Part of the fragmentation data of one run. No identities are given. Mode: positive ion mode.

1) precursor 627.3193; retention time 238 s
masses: [477.991,542.009,560.020,569.312,570.321,623.028,624.029,625.031,627.320]
heights: [2.1,3.2,2.0,7.8,3.7,2.0,25.4,4.1,100.0]

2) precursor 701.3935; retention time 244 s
masses: [133.082,644.011,701.392]
heights: [1.3,10.9,100.0]

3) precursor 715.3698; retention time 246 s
masses: [110.071,120.081,129.104,165.103,173.130,186.124,276.136,657.367,715.373]
heights: [3.9,13.8,7.1,7.1,3.8,4.0,5.0,4.4,100.0]

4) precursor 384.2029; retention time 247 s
masses: [384.205]
heights: [100.0]

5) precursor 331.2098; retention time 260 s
masses: [227.082,227.114,229.071,242.100,255.116,329.194,331.209]
heights: [1.0,1.4,1.0,1.2,2.7,10.8,100.0]

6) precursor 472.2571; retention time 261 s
masses: [144.075,184.071,469.241,470.241,472.257]
heights: [2.4,5.4,6.5,2.2,100.0]

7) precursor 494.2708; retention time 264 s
masses: [112.077,175.072,193.034,202.066,203.016,207.050,235.042,259.043,320.132,321.135,491.162,492.298,494.270]
heights: [3.1,2.1,4.1,4.6,4.2,2.0,7.7,2.1,26.5,3.0,4.2,3.1,100.0]

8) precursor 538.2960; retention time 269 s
masses: [133.085,262.126,393.220,538.296]
heights: [2.4,2.4,2.2,100.0]

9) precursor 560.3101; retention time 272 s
masses: [120.082,199.025,387.213,558.276,560.308]
heights: [4.3,8.1,20.4,6.4,100.0]

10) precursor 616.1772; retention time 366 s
masses: [498.151,543.149,555.170,556.171,557.164,558.167,559.168,560.179,614.183,616.177]
heights: [1.6,0.8,2.1,0.8,26.6,10.7,2.3,0.6,7.9,100.0]

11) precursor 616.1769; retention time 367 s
masses: [498.149,543.148,555.169,556.169,557.164,558.167,559.170,614.181,616.177]
heights: [2.1,0.8,2.3,1.0,36.0,13.5,2.4,6.6,100.0]

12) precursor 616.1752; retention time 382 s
masses: [477.998,498.151,513.131,527.151,528.156,529.170,540.006,554.143,555.162,557.165,558.021,558.170,572.150,573.153,574.157,586.166,614.164,616.177]
heights: [2.6,2.1,2.1,2.5,5.3,2.3,4.6,3.1,4.9,41.9,2.3,11.8,31.8,12.1,2.7,4.3,28.4,100.0]

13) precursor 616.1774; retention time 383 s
masses: [477.985,513.129,527.159,528.163,529.162,540.006,554.142,555.149,557.164,558.027,558.167,559.175,572.152,573.157,574.157,586.165,614.163,616.178]
heights: [3.8,3.5,2.9,8.1,4.4,8.3,6.1,4.5,43.2,3.9,13.1,5.7,53.0,22.2,3.3,5.5,35.8,100.0]

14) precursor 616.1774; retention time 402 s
masses: [91.052,267.942,313.280,337.274,393.972,455.989,477.988,540.005,557.169,558.015,558.164,572.144,573.156,586.166,613.387,614.168,616.178]
heights: [4.8,5.6,6.1,5.1,8.8,15.6,8.3,19.2,31.5,11.0,14.7,13.2,5.0,6.4,4.6,19.4,100.0]

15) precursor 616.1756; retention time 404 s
masses: [195.006,283.019,337.272,361.265,373.968,413.977,415.979,455.986,475.995,477.991,540.005,557.167,558.024,558.168,572.152,613.353,614.168,616.176]
heights: [5.8,8.3,16.1,6.0,9.1,7.2,9.7,8.6,13.9,19.1,28.6,41.6,11.9,11.0,17.7,6.7,24.7,100.0]

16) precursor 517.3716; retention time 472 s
masses: [315.194,345.240,446.235,447.234,448.239,517.370]
heights: [3.9,3.6,15.6,3.9,3.3,100.0]

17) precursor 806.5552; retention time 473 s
masses: [184.074,185.080,222.090,343.224,466.257,550.348,661.471,662.465]
heights: [100.0,13.3,12.8,9.2,4.5,7.7,8.3,5.0]

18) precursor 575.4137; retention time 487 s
masses: [132.986,343.226,573.401,575.413]
heights: [2.2,2.2,2.1,100.0]

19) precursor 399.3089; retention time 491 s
masses: [115.967,311.297,312.298,343.223,399.309]
heights: [3.5,15.8,4.6,3.4,100.0]

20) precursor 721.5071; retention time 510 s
masses: [146.978,184.074,185.078,718.476,721.507]
heights: [3.6,100.0,6.7,3.6,27.3]

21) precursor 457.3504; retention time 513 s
masses: [184.891,343.220,457.352]
heights: [3.9,11.2,100.0]

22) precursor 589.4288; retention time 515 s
masses: [139.112,181.084,255.122,287.198,325.209,575.516,587.438,587.549,589.428]
heights: [2.5,2.4,3.0,3.0,5.0,5.2,4.2,100.0,38.3]

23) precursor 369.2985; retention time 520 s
masses: [283.260,369.297]
heights: [4.8,100.0]

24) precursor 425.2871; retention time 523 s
masses: [111.079,184.886,425.287]
heights: [5.2,3.6,100.0]

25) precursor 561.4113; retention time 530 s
masses: [184.886,281.297,282.279,299.315,310.310,346.787,559.347,559.403,561.412]
heights: [6.0,5.9,31.4,9.0,27.6,4.6,4.6,22.2,100.0]

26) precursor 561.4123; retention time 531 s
masses: [123.040,184.888,281.296,282.280,310.310,327.332,337.227,559.407,561.412]
heights: [5.3,8.0,7.7,22.4,17.9,4.5,4.6,19.4,100.0]

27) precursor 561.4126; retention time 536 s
masses: [123.041,281.170,281.296,282.174,282.281,283.186,301.212,302.215,303.218,310.312,337.234,543.401,544.406,558.385,559.274,559.415,559.520,561.412]
heights: [0.5,1.1,0.5,0.6,2.1,0.5,9.4,11.2,1.5,1.9,1.5,1.9,1.2,1.1,0.6,11.3,1.1,100.0]

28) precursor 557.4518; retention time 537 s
masses: [111.042,123.041,140.071,181.084,199.132,301.212,302.214,337.237,513.354,514.349,543.396]
heights: [2.3,2.0,2.3,2.7,2.3,100.0,23.6,3.5,12.3,6.3,4.0]

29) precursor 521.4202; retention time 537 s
masses: [81.070,95.086,101.060,107.086,111.043,133.104,161.130,163.146,173.132,193.196,245.228,343.264,371.264,391.358,467.383,485.406,519.264,519.355]
heights: [100.0,63.0,78.4,66.1,53.0,71.6,48.9,56.3,56.7,43.7,82.8,43.7,43.7,75.7,43.3,61.6,71.3,55.2]

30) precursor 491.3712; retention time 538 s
masses: [184.891,210.186,211.069,211.187,227.209,268.142,269.148,488.364,489.282,489.352,491.370]
heights: [6.5,73.8,9.0,13.9,7.2,16.3,8.8,4.1,6.5,8.6,100.0]

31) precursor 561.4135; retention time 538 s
masses: [90.976,184.888,281.171,282.279,283.193,299.307,309.328,310.312,327.332,339.250,543.394,559.128,559.414,559.518,561.412]
heights: [2.6,3.8,4.2,8.7,5.2,3.2,6.2,9.5,3.0,3.3,3.0,13.8,28.3,3.1,100.0]

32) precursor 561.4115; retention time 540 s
masses: [281.172,282.278,299.305,309.328,310.311,327.339,339.253,559.132,559.415,561.410]
heights: [17.9,12.5,7.4,2.7,11.3,4.6,6.6,100.0,13.0,39.9]

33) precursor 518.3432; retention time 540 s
masses: [87.044,93.068,97.101,107.086,113.059,121.101,137.133,161.132,163.147,371.259,501.391,515.390,516.395,518.343]
heights: [2.2,2.8,3.8,2.7,2.7,3.6,2.6,2.2,2.5,2.7,3.3,8.1,6.8,100.0]

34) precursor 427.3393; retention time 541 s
masses: [295.155,425.298,427.341]
heights: [6.1,4.7,100.0]

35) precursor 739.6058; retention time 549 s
masses: [184.073,185.078,381.298,382.301,383.302,599.499,601.514,619.433]
heights: [21.1,2.1,100.0,23.0,4.5,2.4,6.1,2.1]

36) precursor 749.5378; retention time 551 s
masses: [129.055,184.075,361.236,361.276,385.269,387.287,390.280,607.393,609.529,703.461,746.490,747.504,749.539]
heights: [4.7,21.7,4.0,20.5,3.9,6.4,5.0,6.3,7.9,4.4,4.9,4.5,100.0]

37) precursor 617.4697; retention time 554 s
masses: [125.990,331.953,337.237,349.961,351.964,373.963,393.972,413.980,415.974,416.974,455.989,475.992,477.987,540.008,558.013,614.436,615.461,617.461]
heights: [3.3,6.4,3.2,3.8,5.4,3.2,10.8,4.3,8.7,3.5,14.6,13.1,21.5,55.7,17.2,3.6,24.9,100.0]

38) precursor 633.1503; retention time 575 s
masses: [123.043,281.051,283.267,299.059,335.219,357.063,633.151]
heights: [2.8,3.2,2.9,3.2,2.9,8.4,100.0]

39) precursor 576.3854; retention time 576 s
masses: [97.105,109.103,121.102,123.045,123.117,135.117,139.110,245.225,279.232,293.249,307.263,391.358,403.359,407.335,461.357,559.472,573.447,576.383]
heights: [6.2,6.1,12.8,6.7,9.1,7.8,7.0,6.1,14.0,6.7,7.8,10.7,9.2,6.7,7.4,17.9,15.1,100.0]

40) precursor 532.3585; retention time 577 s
masses: [123.041,123.116,183.064,184.888,529.425,530.424,532.359]
heights: [1.3,1.1,1.6,2.3,2.1,1.9,100.0]

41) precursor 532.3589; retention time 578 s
masses: [123.041,184.891,255.125,319.152,473.389,529.419,530.399,530.429,532.358]
heights: [3.9,3.1,1.7,1.8,2.8,4.9,2.0,3.3,100.0]

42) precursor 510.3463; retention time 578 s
masses: [89.057,193.079,282.273,507.329,508.580,510.346]
heights: [2.1,2.9,2.3,4.6,3.4,100.0]

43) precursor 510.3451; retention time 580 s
masses: [121.102,123.039,137.060,179.072,193.084,235.125,242.847,510.344]
heights: [2.5,2.8,3.5,3.3,3.5,3.6,2.9,100.0]

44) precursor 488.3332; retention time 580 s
masses: [80.948,181.089,488.333]
heights: [3.7,3.8,100.0]

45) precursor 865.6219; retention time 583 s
masses: [184.073,284.819,804.563,865.623]
heights: [2.8,1.0,2.2,100.0]

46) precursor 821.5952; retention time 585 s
masses: [184.073,185.078,305.982,818.603,819.592,821.597]
heights: [32.8,2.7,1.6,3.0,2.0,100.0]

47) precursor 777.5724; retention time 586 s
masses: [184.074,185.078,387.289,777.569]
heights: [88.5,1.8,1.9,100.0]

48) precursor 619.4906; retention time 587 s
masses: [125.992,331.956,337.234,339.251,340.257,351.960,393.975,413.975,415.974,455.985,457.983,475.992,477.991,540.008,541.010,558.015,617.476,619.492]
heights: [4.9,6.7,9.6,37.6,6.9,5.1,18.8,12.0,15.4,14.8,5.1,17.1,34.4,100.0,7.3,29.5,41.6,53.3]

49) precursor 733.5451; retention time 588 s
masses: [80.948,184.074,185.078,284.817,346.791,478.329,495.303,569.318,663.444,733.545]
heights: [0.7,21.7,3.8,1.2,0.8,0.9,0.8,0.8,0.8,100.0]

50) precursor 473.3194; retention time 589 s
masses: [184.888,242.849,249.069,305.131,306.137,361.195,362.198,417.260,418.261,471.377]
heights: [7.4,5.8,11.7,53.9,10.8,100.0,30.2,7.1,5.3,7.1]

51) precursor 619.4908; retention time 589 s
masses: [290.929,331.955,337.235,339.251,340.255,351.962,393.970,413.974,415.971,455.989,457.983,475.994,477.990,540.006,541.007,558.017,617.474,619.490]
heights: [3.4,6.5,11.0,81.6,16.7,2.7,10.5,5.9,7.6,8.8,4.1,11.5,20.6,47.9,3.5,15.4,18.7,100.0]

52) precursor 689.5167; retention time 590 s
masses: [184.074,391.205,633.426,653.429,686.432,687.512,689.517]
heights: [3.8,1.7,0.8,0.8,0.9,1.4,100.0]

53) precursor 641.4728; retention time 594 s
masses: [80.948,123.040,242.845,283.263,302.827,311.293,312.293,325.214,359.216,360.218,361.233,362.236,638.437,638.608,639.403,639.461,639.606,641.472]
heights: [5.5,5.5,6.0,45.7,5.9,21.1,7.2,11.5,12.3,7.4,100.0,19.8,6.4,11.8,7.8,12.0,9.8,43.8]

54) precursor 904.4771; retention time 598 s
masses: [86.097,102.092,104.106,105.107,146.980,184.072,193.083,303.986,305.981,306.983,307.978,600.519,602.261,618.240,666.407,760.450,902.478,904.477]
heights: [3.4,2.6,3.5,2.6,4.5,6.0,3.4,8.4,100.0,13.6,3.9,2.9,8.7,3.6,2.7,2.4,5.0,45.3]

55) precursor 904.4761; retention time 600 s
masses: [104.107,146.981,246.906,303.985,305.981,306.982,307.983,602.258,603.269,603.535,744.456,802.542,803.544,901.470,902.466,904.475]
heights: [4.1,4.9,2.3,10.6,100.0,20.8,9.2,11.3,2.7,3.1,2.8,3.9,2.7,2.5,2.8,52.1]

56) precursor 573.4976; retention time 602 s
masses: [123.042,173.080,179.068,184.884,209.078,267.123,523.445,555.480,557.457,571.453,573.496]
heights: [2.5,3.6,2.6,3.1,3.5,3.2,3.6,2.5,2.8,3.1,100.0]

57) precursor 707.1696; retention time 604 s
masses: [184.073,185.077,223.063,225.056,283.049,285.012,287.005,299.061,301.058,343.018,355.073,356.070,357.066,358.069,359.032,360.028,431.086,707.168]
heights: [63.0,3.1,3.3,1.8,1.3,1.6,1.4,2.9,1.5,1.3,3.5,3.2,5.5,2.3,2.2,1.9,1.7,100.0]

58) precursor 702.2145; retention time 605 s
masses: [73.047,184.073,223.063,225.045,281.053,285.011,297.080,299.062,337.274,341.017,355.070,356.071,357.068,359.027,360.028,371.101,372.103,429.089]
heights: [6.8,100.0,15.8,7.3,10.0,12.9,6.3,22.7,8.4,10.0,40.6,24.3,10.3,19.0,11.2,13.5,8.1,12.9]

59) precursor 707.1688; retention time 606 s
masses: [184.073,185.076,707.169]
heights: [100.0,6.0,20.7]

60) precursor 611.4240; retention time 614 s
masses: [255.231,283.262,311.289,355.069,611.421]
heights: [6.5,13.8,4.1,3.5,100.0]

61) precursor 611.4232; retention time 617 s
masses: [197.079,255.234,283.263,337.158,355.072,611.423]
heights: [5.0,5.0,12.1,5.5,7.1,100.0]

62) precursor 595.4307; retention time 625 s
masses: [123.039,179.068,195.099,284.810,310.311,317.207,344.231,423.321,592.334,592.479,593.334,595.434]
heights: [4.4,4.7,8.3,5.1,8.7,5.7,3.4,4.8,3.5,4.4,4.0,100.0]

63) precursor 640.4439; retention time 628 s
masses: [251.121,256.820,279.117,283.262,284.817,311.295,312.296,324.210,344.771,638.609,640.446]
heights: [5.1,4.7,4.8,28.9,4.7,30.5,4.8,5.9,5.1,11.6,100.0]

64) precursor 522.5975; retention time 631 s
masses: [123.043,184.073,235.132,270.316,357.151,463.263,522.599]
heights: [2.3,2.2,2.6,2.4,2.1,2.6,100.0]

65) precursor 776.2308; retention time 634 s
masses: [146.981,184.072,223.068,281.048,299.062,355.071,356.071,357.070,359.030,360.028,371.104,385.275,429.087,575.503,597.487,598.493,721.478,722.486]
heights: [98.4,100.0,13.4,16.8,22.1,58.8,21.4,16.3,21.3,13.6,19.8,22.9,17.7,35.3,77.7,24.4,63.1,16.3]

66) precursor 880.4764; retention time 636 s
masses: [182.089,303.983,305.980,306.981,307.987,880.477]
heights: [2.9,4.9,100.0,10.2,4.3,31.3]

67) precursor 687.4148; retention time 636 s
masses: [184.074,190.901,197.073,235.127,284.812,295.117,325.160,385.231,685.439,685.547,687.414]
heights: [4.7,4.1,3.5,4.3,4.6,4.0,3.1,3.5,16.9,4.7,100.0]

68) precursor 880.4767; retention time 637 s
masses: [197.074,255.125,303.987,305.980,306.985,307.982,880.477]
heights: [3.1,3.4,9.6,100.0,15.7,8.7,49.6]

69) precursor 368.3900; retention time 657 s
masses: [80.950,81.070,99.044,195.096,295.152,311.174,368.389]
heights: [5.4,4.4,7.1,6.9,6.2,5.4,100.0]

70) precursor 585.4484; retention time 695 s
masses: [80.947,82.944,123.044,137.057,147.007,181.084,197.077,205.046,297.141,528.405,529.381,582.357,583.307,583.385,585.448]
heights: [4.0,4.0,5.7,7.3,5.2,6.8,4.7,3.8,4.2,6.3,7.2,6.1,4.3,5.9,100.0]

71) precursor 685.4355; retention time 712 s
masses: [685.435]
heights: [100.0]

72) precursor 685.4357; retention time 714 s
masses: [685.435]
heights: [100.0]

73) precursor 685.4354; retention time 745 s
masses: [90.977,123.041,124.049,132.989,158.964,181.084,195.095,211.097,226.949,231.062,271.117,683.429,683.501,683.636,685.436]
heights: [4.8,4.3,3.5,4.4,4.0,5.9,3.4,3.9,10.4,6.9,4.9,8.8,3.7,5.7,100.0]

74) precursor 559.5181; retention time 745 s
masses: [90.976,121.063,123.041,132.988,137.059,158.966,172.978,181.081,183.059,197.078,216.923,226.957,557.433,559.517]
heights: [6.8,3.3,7.3,3.8,5.5,8.8,3.3,4.7,3.3,4.5,4.5,5.9,3.7,100.0]

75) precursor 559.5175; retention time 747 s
masses: [90.974,129.986,158.964,173.082,175.033,181.087,193.085,195.097,217.082,223.093,226.951,239.091,291.159,297.129,557.418,557.456,557.490,559.517]
heights: [3.4,4.2,5.4,3.2,3.0,6.8,3.4,3.5,4.0,3.3,8.0,3.3,5.9,3.2,3.9,4.2,5.1,100.0]

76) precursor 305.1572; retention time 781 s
masses: [167.996,212.234,249.111,303.139,305.156]
heights: [7.6,4.7,3.8,11.0,100.0]

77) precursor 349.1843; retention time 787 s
masses: [123.043,184.889,347.171,349.185]
heights: [4.7,6.3,17.4,100.0]

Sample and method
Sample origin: Homo sapiens
MS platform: maXis
Preparation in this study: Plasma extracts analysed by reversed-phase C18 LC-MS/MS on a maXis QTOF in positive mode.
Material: blood plasma
Method: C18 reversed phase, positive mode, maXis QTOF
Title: ONR - Human-Plasma - QTOF
Tags: human, plasma
